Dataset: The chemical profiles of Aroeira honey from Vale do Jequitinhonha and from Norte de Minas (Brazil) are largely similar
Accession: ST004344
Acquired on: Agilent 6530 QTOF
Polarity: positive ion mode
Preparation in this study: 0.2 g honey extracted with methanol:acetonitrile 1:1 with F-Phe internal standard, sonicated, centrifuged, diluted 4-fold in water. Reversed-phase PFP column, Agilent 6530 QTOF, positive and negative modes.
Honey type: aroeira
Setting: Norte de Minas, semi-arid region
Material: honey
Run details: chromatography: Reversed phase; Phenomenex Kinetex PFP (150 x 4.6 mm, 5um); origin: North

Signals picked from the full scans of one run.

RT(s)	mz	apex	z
677	118.064	2.2e3	-
677	213.136	1.7e3	-
677	365.103	1.6e3	-
677	223.094	1.1e3	-
677	414.269	1.8e3	-
677	161.058	1.8e3	-
677	241.945	1.7e3	-
677	211.062	1.6e3	-
677	394.300	1.0e3	-
678	109.100	4.0e3	-
678	158.153	2.7e3	-
678	144.044	2.5e3	-
678	239.125	1.8e3	-
678	303.144	1.8e3	-
678	137.963	1.2e3	-
678	353.302	1.2e3	-
678	111.090	1.4e3	-
678	195.097	1.3e3	-
678	167.032	1.1e3	-
679	446.170	1.6e3	-
679	186.147	1.5e3	-
679	211.129	2.4e3	-
679	162.113	1.6e3	-
679	253.103	1.5e3	-
679	325.117	1.2e3	-
679	181.120	1.1e3	-
679	335.140	1.0e3	-
679	391.227	9.9e2	-
679	349.185	9.8e2	-
680	273.098	1.8e3	-
680	308.088	1.6e3	-
680	417.144	1.3e3	-
680	200.106	1.0e3	-
681	267.118	3.5e3	-
681	254.078	1.3e3	-
681	124.990	1.2e3	-
681	116.974	1.1e3	-
681	371.147	3.4e3	-
681	153.127	1.7e3	-
681	109.074	1.4e3	-
681	179.068	1.3e3	-
681	364.231	1.0e3	-
681	139.004	9.9e2	-
682	299.105	1.6e3	-
682	347.165	1.2e3	-
682	179.143	1.1e3	-
682	362.191	3.8e3	-
682	289.125	1.6e3	-
682	141.957	1.3e3	-
682	243.117	1.0e3	-
683	388.163	2.0e3	-
683	239.121	1.7e3	-
683	141.090	1.4e3	-
683	370.171	1.3e3	-
683	170.995	1.1e3	-
683	343.139	1.0e3	-
683	241.942	2.4e3	-
683	271.150	2.2e3	-
683	287.146	1.7e3	-
683	701.393	1.6e3	-
683	221.114	1.1e3	-
683	323.140	9.9e2	-
684	420.198	3.2e3	-
684	393.151	1.6e3	-
684	295.160	1.3e3	-
684	239.089	1.3e3	-
684	313.179	1.2e3	-
684	311.146	1.2e3	-
684	264.052	4.3e3	-
684	420.201	3.8e3	1
684	185.113	2.3e3	-
684	303.149	1.4e3	-
684	133.099	1.4e3	-
685	220.025	4.0e3	-
685	193.015	3.9e3	-
685	367.142	2.8e3	-
685	108.055	2.8e3	-
685	217.034	2.7e3	-
685	232.062	2.4e3	-
685	107.047	2.1e3	-
685	237.037	1.7e3	-
685	273.001	1.6e3	-
685	247.083	1.5e3	-
685	342.130	1.4e3	-
685	161.024	1.3e3	-
685	243.059	1.3e3	-
685	277.099	1.3e3	-
685	213.042	1.3e3	-
685	105.032	1.2e3	-
685	249.041	1.1e3	-
685	149.111	1.1e3	-
685	231.066	4.6e3	-
685	225.013	4.5e3	-
685	597.308	3.4e3	1
685	178.997	3.2e3	-
685	227.012	3.0e3	-
685	262.975	2.9e3	-
685	315.155	2.8e3	-
685	439.053	2.8e3	-
685	575.088	2.1e3	-
685	232.064	2.1e3	-
685	389.120	2.1e3	-
685	135.115	1.9e3	-
685	249.074	1.7e3	-
685	398.117	1.6e3	-
685	337.091	1.5e3	-
685	325.154	1.5e3	-
685	423.076	1.5e3	-
685	250.073	1.4e3	-
685	167.034	1.4e3	-
685	455.105	1.4e3	-
685	266.994	1.3e3	-
685	194.995	1.2e3	-
685	320.117	1.2e3	-
685	217.105	1.1e3	-
685	433.108	1.1e3	-
685	222.065	1.0e3	-
685	189.043	1.0e3	-
685	139.110	1.0e3	-
686	302.993	4.3e3	-
686	349.098	4.2e3	-
686	559.115	3.8e3	1
686	210.966	3.6e3	-
686	377.084	3.1e3	-
686	385.080	2.9e3	-
686	177.992	2.8e3	-
686	190.999	2.3e3	-
686	367.139	2.3e3	-
686	369.095	2.1e3	-
686	163.005	2.0e3	-
686	521.164	1.8e3	-
686	287.014	1.8e3	-
686	240.991	1.7e3	-
686	581.105	1.6e3	-
686	451.018	1.6e3	-
686	209.003	1.5e3	-
686	252.060	1.5e3	-
686	271.088	1.4e3	-
686	222.019	1.3e3	-
686	106.040	1.3e3	-
686	352.097	1.3e3	-
686	575.159	1.3e3	-
686	127.976	1.2e3	-
686	522.169	1.2e3	-
686	467.184	1.2e3	-
686	193.048	1.1e3	-
686	551.141	1.1e3	-
686	137.961	1.0e3	-
686	503.184	9.9e2	-
686	221.065	2.4e3	-
686	255.089	2.3e3	-
686	375.073	2.3e3	-
686	369.060	2.1e3	-
686	236.046	2.0e3	-
686	483.167	2.0e3	1
686	186.043	1.6e3	-
686	363.114	1.6e3	-
686	147.982	1.4e3	-
686	455.028	1.3e3	-
686	408.156	1.2e3	-
686	218.030	1.1e3	-
686	337.116	1.1e3	-
686	377.179	1.1e3	-
686	450.212	1.1e3	-
686	417.204	9.9e2	-
686	317.121	9.7e2	-
687	331.103	4.0e3	1
687	427.100	2.4e3	-
687	165.052	2.3e3	-
687	414.271	2.1e3	-
687	309.120	2.0e3	-
687	245.076	1.8e3	-
687	332.135	1.3e3	-
687	265.140	1.3e3	-
687	313.173	1.1e3	-
687	295.109	1.0e3	-
687	117.989	9.8e2	-
687	493.224	4.0e3	1
687	263.084	1.5e3	-
688	205.080	1.7e3	-
688	123.043	1.2e3	-
688	151.073	1.0e3	-
688	315.152	2.3e3	-
688	100.953	1.9e3	-
688	339.228	1.6e3	-
688	123.114	1.5e3	-
689	174.089	1.7e3	-
689	372.170	1.3e3	-
689	144.100	1.0e3	-
689	100.930	1.8e3	-
689	128.948	1.7e3	-
689	317.190	1.2e3	-
690	230.011	1.5e3	-
690	446.796	1.1e3	-
690	317.114	9.8e2	-
690	144.043	2.1e3	-
690	118.916	2.1e3	-
690	395.202	1.4e3	-
690	155.104	1.1e3	-
690	373.179	1.0e3	-
